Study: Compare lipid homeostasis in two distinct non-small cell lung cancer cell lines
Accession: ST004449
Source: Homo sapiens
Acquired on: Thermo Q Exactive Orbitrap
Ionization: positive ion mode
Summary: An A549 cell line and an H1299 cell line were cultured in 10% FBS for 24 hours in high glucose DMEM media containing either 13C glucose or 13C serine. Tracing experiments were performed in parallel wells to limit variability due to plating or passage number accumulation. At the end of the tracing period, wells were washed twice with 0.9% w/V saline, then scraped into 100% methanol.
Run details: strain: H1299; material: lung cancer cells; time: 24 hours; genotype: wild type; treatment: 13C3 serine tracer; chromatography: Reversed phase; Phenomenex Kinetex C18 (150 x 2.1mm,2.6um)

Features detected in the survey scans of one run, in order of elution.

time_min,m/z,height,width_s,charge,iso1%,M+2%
0.35,300.0774,2.0e5,61,-,-,-
0.40,282.0535,1.8e5,18,-,-,-
1.02,329.0070,4.6e5,2,-,-,-
1.03,452.3216,2.3e5,35,-,-,-
1.06,308.0909,2.3e5,3,1,12,24
1.39,344.0585,6.1e5,4,1,12,-
1.40,327.0796,4.0e5,3,-,-,-
1.42,615.1655,1.4e6,7,1,28,5
1.42,613.1589,1.1e6,7,1,38,10
1.42,497.1309,2.7e5,9,-,-,-
1.43,311.1000,9.5e5,2,1,13,-
1.43,322.0765,6.0e5,6,1,11,-
1.43,305.0980,2.5e5,5,1,11,-
1.43,491.1436,1.8e5,5,-,-,-
1.43,414.0963,2.5e5,6,1,26,-
1.44,608.0885,1.4e6,6,1,18,5
1.44,470.1435,7.8e5,4,1,20,4
1.44,400.1445,6.6e5,4,1,15,15
1.44,558.1860,4.8e5,7,-,-,-
1.44,308.5881,3.3e5,7,-,-,-
1.44,475.1493,3.3e5,5,1,19,-
1.44,574.0942,3.1e5,7,1,27,17
1.44,472.1500,2.9e5,4,1,15,-
1.44,382.1338,2.6e5,5,1,11,14
1.45,405.0091,1.3e6,7,1,10,3
1.45,307.0836,8.2e5,7,2,42,-
1.45,292.1024,8.1e5,4,1,13,-
1.45,471.1816,3.9e5,4,1,17,-
1.45,665.1195,2.6e5,6,-,-,-
1.45,324.1285,2.3e5,4,-,-,-
1.45,426.1601,2.0e5,4,-,-,-
1.45,453.1710,1.9e5,4,-,-,-
1.46,414.1060,8.3e5,6,1,22,-
1.46,328.1057,5.3e5,9,-,-,-
1.46,274.0917,5.2e5,4,1,11,-
1.46,298.0855,2.3e5,8,-,-,-
1.46,486.1814,1.9e5,6,1,21,-
1.46,378.1155,1.8e5,6,-,-,-
1.47,432.1167,1.5e6,6,1,13,5
1.47,422.1264,6.4e5,5,1,20,19
1.47,471.2181,4.2e5,4,1,17,-
1.47,332.5613,2.6e5,6,2,40,-
1.47,580.1678,2.3e5,11,-,-,-
1.48,664.1160,5.9e5,7,-,-,-
1.48,404.1162,3.4e5,6,-,-,-
1.48,666.1212,3.0e5,7,-,-,-
1.48,493.1634,1.9e5,4,-,-,-
1.48,457.2023,1.7e5,3,-,-,-
1.49,314.0841,7.2e5,12,-,-,-
1.49,668.1281,2.2e5,7,-,-,-
1.50,288.0744,1.2e6,6,1,8,5
1.50,310.0875,5.2e5,5,-,-,-
1.50,251.0695,4.2e5,8,-,-,-
1.50,426.9913,2.8e5,5,-,-,-
1.50,630.0704,1.2e6,5,1,20,6
1.50,508.1633,4.6e5,7,1,19,-
1.50,637.1475,3.7e5,8,1,39,-
1.50,589.0438,3.7e5,5,1,29,-
1.50,325.1125,3.3e5,5,-,-,-
1.51,472.1091,1.3e6,5,1,18,-
1.51,261.1440,4.3e5,11,-,-,-
1.51,689.2105,3.9e5,10,-,-,-
1.51,337.1714,3.8e5,16,-,-,-
1.51,635.1407,3.1e5,7,1,41,-
1.51,360.1496,2.2e5,6,-,-,-
1.51,264.1074,2.0e5,9,-,-,-
1.51,272.1236,1.8e5,8,-,-,-
1.52,652.0521,7.7e5,6,1,20,-
1.52,454.0985,6.2e5,5,-,-,-
1.52,370.0519,4.4e5,7,-,-,-
1.52,342.1391,3.6e5,15,-,-,-
1.52,611.0256,3.0e5,8,-,-,-
1.52,282.1178,2.4e5,9,-,-,-
1.52,252.1076,2.2e5,9,-,-,-
1.53,494.0910,8.4e5,9,1,18,-
1.53,537.1945,4.2e5,5,1,23,-
1.53,674.0342,4.2e5,9,-,-,-
1.53,476.0803,3.5e5,8,-,-,-
1.53,344.9840,3.0e5,7,-,-,-
1.53,292.0458,2.3e5,8,-,-,-
1.53,262.9812,2.3e5,5,-,-,-
1.53,261.2896,2.2e5,9,-,-,-
1.53,633.0077,1.7e5,6,-,-,-
1.54,344.1336,5.9e5,10,-,-,-
1.54,441.1757,2.5e5,6,-,-,-
1.54,266.1232,2.5e5,9,-,-,-
1.55,389.9969,8.8e5,18,-,-,-
1.55,434.0017,4.9e5,13,-,-,-
1.55,449.9525,3.2e5,16,-,-,-
1.55,382.0568,2.5e5,22,-,-,-
1.55,681.1112,1.7e5,8,-,-,-
1.56,639.1550,9.7e5,21,1,26,-
1.56,477.1024,9.6e5,28,-,-,-
1.56,489.9539,5.2e5,18,-,-,-
1.56,276.1188,3.3e5,11,-,-,-
1.56,273.0512,3.3e5,18,-,-,-
1.56,552.0498,3.2e5,10,-,-,-
1.56,505.9143,3.0e5,15,-,-,-
1.56,491.9603,3.0e5,8,-,-,-
1.56,493.9574,2.4e5,8,-,-,-
